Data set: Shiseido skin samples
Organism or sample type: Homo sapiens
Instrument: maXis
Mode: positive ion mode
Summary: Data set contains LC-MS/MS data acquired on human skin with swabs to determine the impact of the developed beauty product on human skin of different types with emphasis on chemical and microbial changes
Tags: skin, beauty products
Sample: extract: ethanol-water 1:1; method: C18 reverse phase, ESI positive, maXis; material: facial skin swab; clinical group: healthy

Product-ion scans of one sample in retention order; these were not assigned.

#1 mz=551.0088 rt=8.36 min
ProductMz          Relative intensity
117.963            36
124.047            37
168.102            32
454.940            39
527.994            44
528.493            33
528.985            31
537.001            100
537.497            37
538.002            53

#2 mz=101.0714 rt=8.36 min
ProductMz          Relative intensity
101.071            100
101.106            35

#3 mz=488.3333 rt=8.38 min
ProductMz          Relative intensity
101.078            22
133.084            18
249.067            20
366.333            27
412.355            19
441.948            21
473.318            62
486.268            21
486.348            38
488.333            100

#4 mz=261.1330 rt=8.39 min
ProductMz          Relative intensity
155.108            10
160.095            13
237.903            7
242.126            7
245.186            11
261.129            100

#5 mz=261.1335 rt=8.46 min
ProductMz          Relative intensity
259.295            11
261.130            100

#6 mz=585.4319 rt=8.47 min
ProductMz          Relative intensity
181.165            7
192.901            4
195.136            5
288.073            6
309.295            5
321.211            5
520.701            5
539.808            7
582.336            5
585.433            100

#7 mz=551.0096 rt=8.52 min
ProductMz          Relative intensity
80.948             55
95.015             55
117.961            75
285.241            50
325.804            53
449.901            49
527.966            46
535.456            100
536.994            66
538.512            44

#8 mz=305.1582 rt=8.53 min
ProductMz          Relative intensity
219.890            9
281.913            8
289.188            11
305.157            100

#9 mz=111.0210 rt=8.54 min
ProductMz          Relative intensity
79.017             100

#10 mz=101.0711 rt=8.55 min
ProductMz          Relative intensity
78.778             25
101.072            100

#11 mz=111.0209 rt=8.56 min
ProductMz          Relative intensity
88.003             100
99.948             77

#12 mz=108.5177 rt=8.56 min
ProductMz          Relative intensity
87.911             29
98.012             100

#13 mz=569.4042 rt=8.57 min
ProductMz          Relative intensity
109.100            5
147.147            5
283.284            12
310.327            7
311.309            11
328.337            5
537.997            7
566.569            5
567.426            5
569.400            100

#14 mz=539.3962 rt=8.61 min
ProductMz          Relative intensity
115.961            4
133.089            2
177.116            3
201.107            2
261.103            3
282.277            3
399.101            3
408.745            2
537.738            2
539.393            100

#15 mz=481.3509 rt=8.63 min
ProductMz          Relative intensity
91.057             9
170.113            12
175.147            8
177.115            6
190.900            7
284.820            7
394.787            8
413.958            11
449.380            7
481.349            100

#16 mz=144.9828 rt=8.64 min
ProductMz          Relative intensity
103.957            22
121.966            100
122.030            4
131.963            10
144.981            71

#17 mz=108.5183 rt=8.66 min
ProductMz          Relative intensity
100.512            98
108.516            100

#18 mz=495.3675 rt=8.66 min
ProductMz          Relative intensity
221.144            8
239.019            8
284.803            7
318.199            7
324.026            8
350.333            5
441.309            7
475.415            7
476.965            8
495.366            100

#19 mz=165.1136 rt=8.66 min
ProductMz          Relative intensity
106.026            35
112.105            37
124.086            47
165.111            100

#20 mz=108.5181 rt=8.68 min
ProductMz          Relative intensity
92.021             100

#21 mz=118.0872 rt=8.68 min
ProductMz          Relative intensity
117.094            16
118.087            100

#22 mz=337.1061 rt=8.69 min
ProductMz          Relative intensity
168.066            8
287.100            5
289.225            6
299.921            9
309.169            6
312.111            10
335.169            17
335.263            7
337.105            100

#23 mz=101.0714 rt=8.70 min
ProductMz          Relative intensity
99.007             29
101.071            100

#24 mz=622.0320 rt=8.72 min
ProductMz          Relative intensity
311.300            21
312.303            25
352.896            19
390.130            19
390.780            20
538.291            25
540.003            21
618.433            35
619.533            26
622.029            100

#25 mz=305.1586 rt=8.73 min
ProductMz          Relative intensity
162.910            7
173.952            7
217.901            14
223.114            6
263.902            11
264.893            6
280.910            8
285.980            7
303.320            12
305.159            100

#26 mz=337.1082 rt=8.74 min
ProductMz          Relative intensity
128.632            4
256.220            16
287.624            4
319.130            8
337.103            100

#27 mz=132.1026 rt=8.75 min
ProductMz          Relative intensity
86.097             100
87.101             23
115.959            11
116.974            20

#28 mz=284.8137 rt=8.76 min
ProductMz          Relative intensity
100.956            86
103.076            98
173.180            82
194.869            83
213.061            63
228.890            66
238.878            68
242.130            100
267.129            97
283.109            81

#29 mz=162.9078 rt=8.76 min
ProductMz          Relative intensity
162.103            100
162.909            56
163.051            18
163.095            46

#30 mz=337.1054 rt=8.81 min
ProductMz          Relative intensity
97.101             98
225.097            62
245.227            70
250.928            100
335.183            89
335.328            89

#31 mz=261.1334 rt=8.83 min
ProductMz          Relative intensity
80.950             7
93.060             6
192.869            6
194.932            4
224.909            1
233.896            3
246.006            1
251.908            5
261.133            100

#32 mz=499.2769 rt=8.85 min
ProductMz          Relative intensity
109.100            18
165.931            13
204.125            12
260.913            14
284.896            20
314.285            12
342.273            14
480.415            19
496.442            16
499.271            100

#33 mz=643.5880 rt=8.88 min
ProductMz          Relative intensity
121.013            15
166.128            13
171.014            39
173.013            23
195.121            13
231.095            14
391.308            44
392.312            14
565.946            16
643.588            100

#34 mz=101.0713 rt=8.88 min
ProductMz          Relative intensity
101.070            100

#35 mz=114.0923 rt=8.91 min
ProductMz          Relative intensity
104.735            4
114.091            100

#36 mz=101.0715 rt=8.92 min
ProductMz          Relative intensity
99.502             3
101.073            100

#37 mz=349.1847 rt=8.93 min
ProductMz          Relative intensity
80.946             6
150.082            24
162.925            8
184.028            21
223.109            16
331.149            15
331.173            17
333.272            13
349.183            100

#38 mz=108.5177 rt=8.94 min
ProductMz          Relative intensity
108.054            47
108.083            100

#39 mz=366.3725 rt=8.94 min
ProductMz          Relative intensity
95.088             78
233.158            41
252.875            57
264.275            61
283.140            63
284.290            68
293.150            58
312.077            18
349.372            88
366.378            100

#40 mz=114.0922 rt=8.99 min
ProductMz          Relative intensity
113.022            14
113.076            21
114.092            100

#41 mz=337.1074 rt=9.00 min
ProductMz          Relative intensity
123.118            100
190.899            86
192.110            60
200.024            87
251.117            76
291.134            81
314.936            83
321.208            67
322.170            73
335.173            58

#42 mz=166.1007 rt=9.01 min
ProductMz          Relative intensity
120.971            36
124.088            60
137.105            22
161.974            11
166.104            100

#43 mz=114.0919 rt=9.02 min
ProductMz          Relative intensity
111.514            15
114.091            100

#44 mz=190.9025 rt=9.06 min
ProductMz          Relative intensity
95.074             100
164.124            78

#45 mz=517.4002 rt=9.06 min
ProductMz          Relative intensity
180.878            12
186.947            16
236.018            12
249.112            10
312.201            12
349.277            11
358.063            12
471.480            18
483.401            11
517.403            100

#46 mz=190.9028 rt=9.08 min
ProductMz          Relative intensity
124.089            100
151.125            51
151.941            42

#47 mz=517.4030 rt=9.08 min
ProductMz          Relative intensity
111.118            20
176.115            13
190.903            11
203.093            19
208.914            17
354.828            12
371.289            11
413.249            11
515.271            22
517.399            100

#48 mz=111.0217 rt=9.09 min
ProductMz          Relative intensity
88.006             100

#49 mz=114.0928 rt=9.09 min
ProductMz          Relative intensity
103.009            3
114.092            100

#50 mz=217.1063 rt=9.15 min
ProductMz          Relative intensity
111.053            13
136.094            12
174.084            9
194.971            8
202.122            8
217.105            100

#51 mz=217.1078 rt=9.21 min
ProductMz          Relative intensity
151.939            12
159.089            4
189.117            12
217.105            100

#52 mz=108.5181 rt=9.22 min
ProductMz          Relative intensity
108.518            100

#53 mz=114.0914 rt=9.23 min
ProductMz          Relative intensity
83.875             2
114.093            100

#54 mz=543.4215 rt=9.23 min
ProductMz          Relative intensity
85.074             38
109.101            26
256.941            24
267.169            35
282.286            30
365.187            37
504.469            26
505.494            28
522.484            29
543.414            100

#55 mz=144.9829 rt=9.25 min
ProductMz          Relative intensity
103.955            28
121.967            80
144.981            100

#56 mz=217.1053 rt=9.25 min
ProductMz          Relative intensity
216.142            33
216.249            14
216.917            7
217.106            100

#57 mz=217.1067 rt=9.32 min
ProductMz          Relative intensity
97.061             17
151.938            14
156.137            16
161.095            4
171.949            10
183.102            15
217.107            100

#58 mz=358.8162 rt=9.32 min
ProductMz          Relative intensity
115.963            47
163.077            66
188.906            35
190.913            50
256.171            78
268.296            69
272.186            58
287.172            100
315.182            48
357.221            66

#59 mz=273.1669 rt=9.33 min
ProductMz          Relative intensity
119.956            31
249.965            30
271.114            30
273.169            100

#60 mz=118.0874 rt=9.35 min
ProductMz          Relative intensity
117.065            11
118.087            100
